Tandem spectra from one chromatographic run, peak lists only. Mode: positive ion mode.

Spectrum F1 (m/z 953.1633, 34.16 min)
216.870=6 230.924=19 248.887=100 305.058=4 337.145=19 338.278=7 357.145=7 389.325=5 405.361=4 407.297=15 408.201=4 427.290=6 435.184=5 449.070=5 519.276=4 529.049=47 529.984=8 571.137=4 585.139=48 586.217=10 598.978=31 600.210=6 603.062=26 604.197=4 655.180=19 656.213=7 673.019=12 723.350=6

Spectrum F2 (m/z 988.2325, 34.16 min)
270.857=100 288.948=20 457.225=14 458.046=6 522.922=8 711.199=7 713.221=9 741.399=55 742.448=25 802.899=8 804.542=9 821.433=77 822.470=8 876.860=7 878.157=18 898.192=6 911.425=9 915.488=8 923.197=7 950.033=6 957.247=85 958.317=31 969.077=28 970.758=40 971.496=55 972.326=7 979.055=6 985.349=46

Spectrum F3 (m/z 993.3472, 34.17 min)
270.859=91 271.935=5 288.983=12 457.210=8 527.130=11 528.153=6 745.492=37 746.430=27 747.641=7 825.356=72 826.388=49 827.540=15 881.389=28 882.387=24 883.515=7 959.418=5 961.337=82 962.427=47 963.419=18 975.327=43 976.452=28 977.427=8 991.366=100

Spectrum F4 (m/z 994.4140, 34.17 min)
270.818=36 289.006=5 745.558=17 746.491=4 825.448=41 826.481=14 881.583=11 882.464=7 883.539=4 961.357=46 962.353=14 975.233=22 976.362=10 991.401=14 992.584=100

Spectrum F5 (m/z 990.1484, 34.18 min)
270.881=81 288.925=12 457.115=9 525.113=14 643.252=4 710.872=5 713.225=8 741.485=7 743.363=61 744.497=14 805.364=6 821.545=8 822.738=13 823.364=87 824.447=20 879.346=56 880.528=10 897.458=8 957.454=11 958.627=9 959.339=100 960.491=16 970.368=6 971.381=56 972.246=25 973.341=61 974.481=11 987.332=16

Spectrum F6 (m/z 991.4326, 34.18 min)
270.981=11 743.506=10 821.587=5 823.356=27 879.376=7 957.344=7 959.421=31 973.361=12 989.301=100

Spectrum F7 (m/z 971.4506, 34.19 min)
230.916=4 248.862=22 937.327=4 939.188=45 940.382=18 951.290=9 953.185=100 954.243=43

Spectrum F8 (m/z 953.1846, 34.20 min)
216.983=5 230.832=19 248.947=100 250.019=4 304.862=4 319.297=4 337.210=21 338.365=5 354.954=4 357.031=4 389.322=4 407.366=16 435.065=5 449.234=7 505.171=4 528.995=41 530.097=8 571.150=4 585.061=44 586.213=7 599.015=32 600.038=10 603.032=23 604.147=5 655.164=20 656.171=6 673.085=9 723.290=6

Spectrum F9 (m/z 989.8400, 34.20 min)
270.908=71 288.927=16 457.122=12 525.238=20 643.249=4 713.184=6 741.588=12 742.726=10 743.527=61 805.433=5 821.409=16 823.289=100 877.313=5 878.772=3 879.557=47 897.604=3 957.356=18 958.852=28 959.549=79 971.206=69 972.361=17 973.397=45 987.449=19

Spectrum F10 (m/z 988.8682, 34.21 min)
270.906=53 288.877=11 457.035=7 458.208=6 523.252=7 525.229=8 527.258=6 741.430=16 742.478=16 743.489=18 820.714=5 821.412=34 822.280=21 823.316=50 877.298=14 878.405=13 879.450=16 953.367=5 955.977=5 957.268=44 958.359=28 959.477=30 969.549=10 970.415=33 971.217=100 972.420=15 973.521=13 987.325=45

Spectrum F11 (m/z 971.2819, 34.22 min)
230.909=5 248.960=27 803.265=5 937.234=8 938.187=5 939.221=49 940.367=13 951.193=16 952.324=10 953.232=100 954.357=28

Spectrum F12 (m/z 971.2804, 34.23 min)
230.979=4 248.871=24 937.290=6 939.180=47 940.388=17 951.194=11 952.334=10 953.238=100 954.259=43

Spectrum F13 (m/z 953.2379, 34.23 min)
216.898=4 230.881=19 248.854=100 305.205=3 319.266=4 337.262=18 357.190=3 389.207=4 405.329=6 407.277=15 427.041=3 435.205=3 449.103=5 529.057=33 530.162=7 585.135=46 586.231=7 599.047=27 600.177=9 603.085=23 604.178=8 655.146=17 656.146=4 673.145=8 674.146=3 723.207=4

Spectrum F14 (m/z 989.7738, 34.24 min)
270.889=75 288.929=14 457.226=10 525.187=22 713.252=6 741.479=8 742.689=14 743.485=62 805.257=8 821.375=14 822.340=8 823.337=90 877.430=6 878.429=4 879.478=47 897.392=4 957.327=19 958.386=15 959.355=100 971.263=85 972.280=15 973.353=46 987.368=36

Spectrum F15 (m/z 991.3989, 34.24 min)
270.941=9 823.447=10 879.413=5 958.843=4 959.491=8 973.381=4 989.225=100

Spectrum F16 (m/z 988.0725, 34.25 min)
270.943=97 288.908=10 457.219=22 523.143=19 524.139=6 603.289=6 643.204=6 691.128=8 741.454=72 742.492=18 803.450=16 819.681=6 821.359=76 822.423=44 833.394=5 877.515=48 878.508=18 955.311=18 956.347=8 957.347=100 958.457=44 967.299=6 968.243=5 969.224=29 970.539=21 971.347=84 972.422=29 985.270=9

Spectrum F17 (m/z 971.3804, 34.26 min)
231.014=4 248.902=22 937.217=7 938.603=14 939.281=32 940.199=12 951.267=18 952.429=18 953.184=100 954.285=25

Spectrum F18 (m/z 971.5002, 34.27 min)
230.882=4 248.877=24 937.210=6 938.664=8 939.309=34 940.235=15 951.317=15 953.129=100 954.228=45

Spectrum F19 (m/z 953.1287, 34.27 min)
216.865=8 231.027=15 248.889=100 249.922=3 337.267=17 357.205=4 405.272=7 407.303=10 435.135=5 449.199=6 529.005=40 530.127=8 571.302=5 585.142=48 586.258=9 599.127=29 600.219=9 603.056=30 604.088=4 655.227=12 673.049=10 674.256=6 723.112=4

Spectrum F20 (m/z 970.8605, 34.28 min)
230.901=3 248.884=18 937.263=6 938.397=4 939.312=38 940.352=4 950.567=5 951.309=14 953.188=100 954.251=9

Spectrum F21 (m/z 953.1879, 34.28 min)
216.835=5 230.910=17 248.837=100 249.869=5 253.071=4 319.196=3 337.246=16 357.183=6 389.218=5 405.156=6 406.212=4 407.329=13 435.222=6 449.163=8 529.074=42 571.148=4 585.114=57 586.005=8 599.076=30 600.133=4 602.985=31 604.099=9 655.185=19 672.763=10 673.427=3 723.286=4

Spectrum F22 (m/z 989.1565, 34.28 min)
256.890=5 270.876=100 288.847=12 457.140=11 523.130=7 524.356=7 525.275=14 741.457=26 742.472=20 743.527=50 804.326=5 805.415=6 821.301=39 822.331=21 823.430=85 877.428=16 878.418=11 879.450=43 955.344=6 956.761=6 957.367=39 958.317=20 959.500=70 970.575=15 971.286=58 972.389=16 973.444=40 987.335=92

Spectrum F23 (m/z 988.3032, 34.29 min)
270.786=100 271.803=5 288.814=14 457.124=14 522.603=6 523.267=13 741.371=64 742.442=27 803.364=18 804.570=6 819.396=10 820.615=10 821.398=84 822.356=52 875.525=5 876.786=12 877.498=32 878.457=17 896.343=5 953.040=7 955.321=16 956.439=8 957.398=86 958.431=52 969.367=23 971.219=76 972.439=22 986.451=7

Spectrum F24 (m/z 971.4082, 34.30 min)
230.950=4 248.912=26 803.354=3 937.263=8 938.520=8 939.306=39 940.319=18 951.257=18 952.477=17 953.258=100 954.294=41

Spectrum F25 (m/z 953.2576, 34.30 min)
216.928=8 230.888=21 248.945=100 249.888=8 337.258=20 373.027=3 387.215=3 389.398=5 405.349=5 407.256=17 435.185=7 449.135=7 529.072=32 530.109=7 585.075=50 586.115=8 599.086=33 600.222=6 603.052=28 604.137=6 655.070=12 656.251=6 673.179=8 674.225=5

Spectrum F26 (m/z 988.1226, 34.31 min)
270.891=94 288.919=22 457.262=14 523.159=23 524.406=6 625.104=9 739.568=6 740.503=8 741.385=75 742.473=29 803.471=17 819.507=14 820.655=26 821.332=100 822.421=48 877.376=46 878.435=27 895.436=6 896.510=6 955.381=20 956.309=15 957.372=82 958.425=43 969.219=41 970.404=16 971.382=59 972.400=27 985.437=9

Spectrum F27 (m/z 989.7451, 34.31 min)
270.877=100 288.912=16 457.186=13 523.183=4 524.482=5 525.293=11 643.110=4 741.477=14 742.459=12 743.568=57 805.320=8 821.388=24 822.397=22 823.528=90 877.427=9 878.666=13 879.449=37 897.451=5 955.368=5 956.749=7 957.396=24 958.299=18 959.380=87 970.658=9 971.346=49 972.384=21 973.416=46 987.342=91

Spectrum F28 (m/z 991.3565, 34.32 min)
270.970=8 823.510=6 957.256=3 959.501=5 989.253=100

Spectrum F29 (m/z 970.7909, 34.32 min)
230.944=5 248.991=30 803.209=4 937.341=13 938.454=9 939.198=54 940.339=4 950.190=7 951.233=27 952.619=45 953.220=100 954.216=9

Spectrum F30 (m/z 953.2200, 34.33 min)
216.946=6 230.841=18 248.867=100 304.901=3 319.206=4 337.269=17 357.191=4 389.350=3 405.166=6 406.358=4 407.260=9 435.287=6 449.143=5 519.068=4 528.982=39 585.044=49 586.160=5 587.164=4 598.991=26 602.975=33 604.107=6 655.152=15 673.080=10 723.186=6

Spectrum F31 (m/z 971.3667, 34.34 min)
230.810=5 248.867=35 803.327=3 937.243=11 938.747=19 939.384=43 940.318=20 951.178=25 952.676=42 953.323=100 954.268=49

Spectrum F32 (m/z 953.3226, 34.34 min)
216.892=4 230.871=18 248.989=100 304.953=3 337.206=20 405.261=5 407.313=9 435.167=6 449.193=4 529.044=28 530.083=8 585.077=46 586.188=11 599.121=22 603.060=22 604.117=7 653.146=3 655.043=16 656.288=4 673.184=7

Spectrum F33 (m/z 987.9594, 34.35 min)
270.893=100 288.926=13 457.179=16 523.295=17 625.208=7 739.571=10 740.766=11 741.487=49 742.491=8 801.284=5 802.738=6 803.571=7 819.411=14 820.674=21 821.343=78 822.312=18 875.333=5 876.330=5 877.425=43 895.502=9 955.343=16 956.412=18 957.354=80 958.437=11 969.280=47 970.327=14 971.351=51 972.379=8

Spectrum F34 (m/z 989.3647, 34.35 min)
270.843=10 741.417=4 819.487=5 820.483=3 821.487=8 955.376=4 956.817=4 957.503=7 971.514=4 987.257=100

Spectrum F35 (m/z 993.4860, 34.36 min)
270.876=34 288.958=4 527.307=4 745.599=10 746.598=8 824.615=4 825.513=22 826.447=14 827.393=4 881.359=11 882.411=7 959.419=4 961.269=33 962.323=17 963.504=7 974.585=3 975.443=13 976.350=10 977.443=4 990.327=7 991.339=100

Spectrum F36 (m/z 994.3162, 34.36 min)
270.922=17 745.402=6 746.342=4 825.531=14 826.426=5 881.485=4 882.482=5 959.403=3 961.363=14 962.290=7 975.260=8 991.404=100 992.352=55

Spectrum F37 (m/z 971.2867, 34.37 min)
230.976=6 248.981=31 937.190=14 938.424=6 939.267=37 940.307=14 951.137=31 952.347=20 953.269=100 954.263=28

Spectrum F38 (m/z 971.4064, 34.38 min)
230.889=4 248.899=27 937.391=12 939.146=46 940.328=18 951.175=28 952.311=20 953.318=100 954.226=35

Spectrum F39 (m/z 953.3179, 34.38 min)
216.863=9 230.890=16 248.842=100 249.981=5 319.205=4 337.232=15 338.272=5 354.808=3 389.232=4 405.296=11 407.322=11 408.320=4 435.253=5 449.127=6 519.136=4 529.104=38 530.059=7 571.226=5 585.133=52 586.127=10 599.071=21 600.178=4 603.020=31 604.130=8 655.227=15 656.165=5 673.202=10 723.256=3

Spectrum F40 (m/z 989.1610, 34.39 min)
270.979=39 288.898=6 457.155=5 523.258=4 525.255=3 741.513=12 742.410=8 743.463=14 819.304=3 820.559=3 821.446=17 822.302=10 823.457=21 877.437=8 878.440=6 879.484=10 955.362=4 956.437=3 957.418=19 958.342=12 959.422=24 970.525=8 971.322=21 972.335=6 973.487=13 987.413=100

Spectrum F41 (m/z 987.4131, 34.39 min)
256.883=4 270.906=100 288.780=18 457.223=25 521.168=11 523.156=22 527.306=5 625.190=5 689.167=4 691.294=4 739.469=26 740.275=17 741.422=63 801.403=8 803.388=16 819.383=48 820.548=46 821.434=89 875.402=17 876.484=7 877.427=59 895.515=5 955.334=45 956.301=28 957.323=97 969.349=18 970.358=22 971.435=52

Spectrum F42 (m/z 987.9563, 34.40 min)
270.835=100 288.858=15 457.179=15 523.336=18 625.244=4 739.499=20 740.633=19 741.452=61 742.572=10 803.486=13 819.468=30 820.588=24 821.355=84 822.525=15 875.503=5 876.374=13 877.466=45 878.562=9 895.380=5 955.285=37 956.288=22 957.371=100 958.459=10 968.683=9 969.323=29 970.350=24 971.336=54 972.388=9

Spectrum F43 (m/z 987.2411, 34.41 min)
270.948=100 271.971=4 288.958=25 457.133=21 521.173=7 522.164=4 523.154=27 625.268=6 643.184=5 739.451=44 740.613=31 741.555=60 802.406=7 803.507=16 819.396=91 820.371=45 821.418=95 875.374=26 876.403=21 877.340=55 955.322=96 956.288=27 957.386=76 969.415=48 970.440=21 971.426=55

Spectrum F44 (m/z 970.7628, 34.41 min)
230.990=4 248.910=29 803.197=3 936.279=6 937.316=16 938.429=11 939.242=41 940.306=4 950.208=12 951.268=35 952.370=23 953.168=100 954.220=6

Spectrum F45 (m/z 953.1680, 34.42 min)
216.987=6 230.981=17 248.921=100 319.292=4 337.206=18 389.231=4 404.672=6 405.328=8 407.358=12 435.152=9 449.323=9 529.126=30 585.087=56 585.991=14 599.174=20 602.954=35 604.055=11 655.228=10 673.070=5 674.272=3 723.218=5

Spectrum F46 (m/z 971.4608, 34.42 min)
230.926=5 248.901=32 937.313=14 938.464=11 939.288=42 940.325=18 951.303=38 952.425=27 953.235=100 954.274=48

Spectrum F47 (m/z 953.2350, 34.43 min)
216.916=8 230.949=14 248.826=100 305.065=4 319.248=6 337.234=14 338.221=3 339.173=4 405.407=6 406.258=5 407.256=15 435.152=5 449.188=12 529.082=36 530.054=6 571.080=9 585.068=52 586.094=19 599.045=22 600.184=3 603.104=39 604.140=9 653.074=3 655.210=12 656.150=5 671.253=4 672.985=15 723.231=3

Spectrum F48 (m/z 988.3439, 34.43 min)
270.822=55 288.915=8 457.230=7 521.225=3 523.187=7 739.537=10 740.726=12 741.471=23 742.538=13 803.470=6 819.354=13 820.636=16 821.420=39 822.465=20 875.495=4 876.358=5 877.382=18 878.559=10 895.501=2 955.335=14 956.379=13 957.367=42 958.449=19 969.263=16 970.296=14 971.390=27 972.474=9 988.334=100

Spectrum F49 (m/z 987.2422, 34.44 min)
270.879=87 271.899=4 288.984=20 457.085=14 458.329=4 521.208=10 522.596=4 523.254=7 625.092=4 739.415=48 740.582=27 741.481=27 801.445=7 802.394=4 819.458=100 820.437=32 821.360=58 835.328=4 875.412=15 876.343=15 877.485=37 895.526=6 955.363=68 956.258=22 957.321=49 969.343=39 970.387=15 971.421=27

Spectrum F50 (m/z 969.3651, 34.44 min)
230.869=7 248.937=47 603.050=9 934.405=6 935.206=36 936.294=21 937.320=45 938.320=14 948.521=21 949.200=75 950.231=50 951.269=100 952.159=33

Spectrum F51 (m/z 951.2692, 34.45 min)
216.933=8 230.936=16 248.838=100 249.933=5 304.984=3 337.203=10 403.278=28 404.218=6 405.287=10 435.226=8 449.152=6 529.018=19 530.107=4 571.075=6 585.062=65 586.133=15 602.979=47 604.045=11 651.241=3 653.295=4 655.273=6 671.087=4 673.133=9 674.156=3 701.188=5

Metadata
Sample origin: Natronocalculus amylovorans
Mass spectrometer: LTQ XL
Preparation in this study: Freeze-dried biomass extracted by modified Bligh-Dyer, redissolved in hexane:isopropanol:water, analysed by normal-phase HPLC-ion trap MS (LTQ XL).
Sample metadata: setting: hypersaline lake isolate; material: archaeal biomass lipid extract
Dataset: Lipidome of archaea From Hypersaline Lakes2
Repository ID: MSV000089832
